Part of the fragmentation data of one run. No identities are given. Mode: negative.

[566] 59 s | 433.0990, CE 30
168.0052   100%, 433.0997   37%

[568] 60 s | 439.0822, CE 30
207.0541   100%

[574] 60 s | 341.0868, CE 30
161.0245   100%

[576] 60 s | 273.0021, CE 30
257.6620   100%

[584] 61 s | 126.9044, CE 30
126.9052   100%

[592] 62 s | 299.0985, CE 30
103.9529   19%, 126.9050   100%

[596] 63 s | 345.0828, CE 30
137.0242   100%

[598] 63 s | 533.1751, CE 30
191.0566   100%, 233.0437   7%

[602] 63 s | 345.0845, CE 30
137.0250   100%, 191.0594   13%, 219.6044   10%

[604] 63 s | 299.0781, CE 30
126.9041   100%

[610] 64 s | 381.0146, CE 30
125.0231   31%, 168.0054   60%, 283.0441   29%, 301.0564   100%

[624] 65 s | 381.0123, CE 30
125.0234   27%, 168.0077   46%, 301.0591   100%

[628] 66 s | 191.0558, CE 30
111.0091   100%, 191.0539   88%

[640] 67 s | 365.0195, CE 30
153.0191   58%, 210.9904   100%

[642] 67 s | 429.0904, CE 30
191.0560   100%

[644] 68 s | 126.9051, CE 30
126.9049   100%

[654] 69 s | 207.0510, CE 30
163.8169   100%

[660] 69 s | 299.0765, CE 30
126.9039   100%, 137.0229   43%, 175.9380   17%

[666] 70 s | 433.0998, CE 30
149.9949   38%, 168.0051   100%, 433.1018   20%

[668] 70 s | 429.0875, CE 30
191.0559   100%

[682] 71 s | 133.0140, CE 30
101.6709   100%

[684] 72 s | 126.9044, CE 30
126.9048   100%

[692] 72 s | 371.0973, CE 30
173.0481   100%

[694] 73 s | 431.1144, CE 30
258.4383   100%

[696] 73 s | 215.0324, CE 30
112.9909   100%

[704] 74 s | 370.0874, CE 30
135.0446   100%

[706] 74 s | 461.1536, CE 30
161.0408   100%

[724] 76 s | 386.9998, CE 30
118.9422   100%, 209.2886   42%

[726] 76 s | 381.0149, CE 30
125.0219   45%, 168.0068   87%, 301.0551   100%

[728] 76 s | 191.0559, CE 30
109.0297   100%

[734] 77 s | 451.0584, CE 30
179.0374   100%

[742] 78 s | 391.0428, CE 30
173.0037   31%, 216.9901   100%

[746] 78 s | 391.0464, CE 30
216.9893   100%

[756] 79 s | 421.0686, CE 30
135.0459   14%, 179.0347   47%, 201.0172   76%, 375.0688   100%

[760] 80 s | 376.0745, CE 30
135.0426   36%, 179.0340   36%, 201.0173   100%, 202.0188   63%

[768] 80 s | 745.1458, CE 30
216.9929   9%, 353.0883   15%, 375.0705   65%, 391.0433   100%, 447.3995   9%, 479.0901   13%

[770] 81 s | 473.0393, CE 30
179.0340   65%, 191.0557   100%, 201.0174   34%

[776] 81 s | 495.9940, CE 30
350.7873   100%

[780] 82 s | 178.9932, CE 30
134.0368   100%

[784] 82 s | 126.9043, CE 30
126.9047   100%

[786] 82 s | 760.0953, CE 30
406.0039   42%, 407.0076   100%, 408.0174   26%, 425.0152   44%, 553.0681   30%, 760.0977   19%

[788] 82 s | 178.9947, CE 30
135.0444   100%

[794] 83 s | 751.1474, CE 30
185.8413   5%, 375.0705   100%

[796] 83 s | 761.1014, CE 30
407.0074   100%, 408.0035   39%

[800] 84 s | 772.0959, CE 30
402.0017   72%, 582.0508   60%, 710.0929   100%, 772.0977   49%

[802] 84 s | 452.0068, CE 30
180.0352   100%, 289.9924   79%

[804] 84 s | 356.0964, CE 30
193.0598   100%, 194.0629   62%

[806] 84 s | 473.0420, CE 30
135.0431   45%, 179.0348   100%, 191.0566   67%, 201.0151   66%, 375.0726   42%

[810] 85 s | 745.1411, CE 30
353.0876   16%, 375.0709   87%, 391.0437   100%, 745.1347   18%

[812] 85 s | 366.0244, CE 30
109.0286   100%

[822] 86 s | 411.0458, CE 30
157.0248   24%, 179.0356   37%, 201.0177   100%, 375.0709   55%

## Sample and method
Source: Ipomoea batatas
Mass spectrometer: Shimadzu LCMS-9030
Study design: Leaf metabolite profiles of four sweet potato cultivars grown in a randomized block trial in South Africa were compared by untargeted LC-MS. The aim was to find biochemical differences between cultivars.
Preparation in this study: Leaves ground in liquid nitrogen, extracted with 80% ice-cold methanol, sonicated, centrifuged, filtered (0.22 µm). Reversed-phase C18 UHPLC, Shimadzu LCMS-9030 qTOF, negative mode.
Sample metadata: material: leaves; strain: Atacama; extract: 80% methanol; method: reversed-phase C18, negative mode, Shimadzu LCMS-9030 qTOF
Study: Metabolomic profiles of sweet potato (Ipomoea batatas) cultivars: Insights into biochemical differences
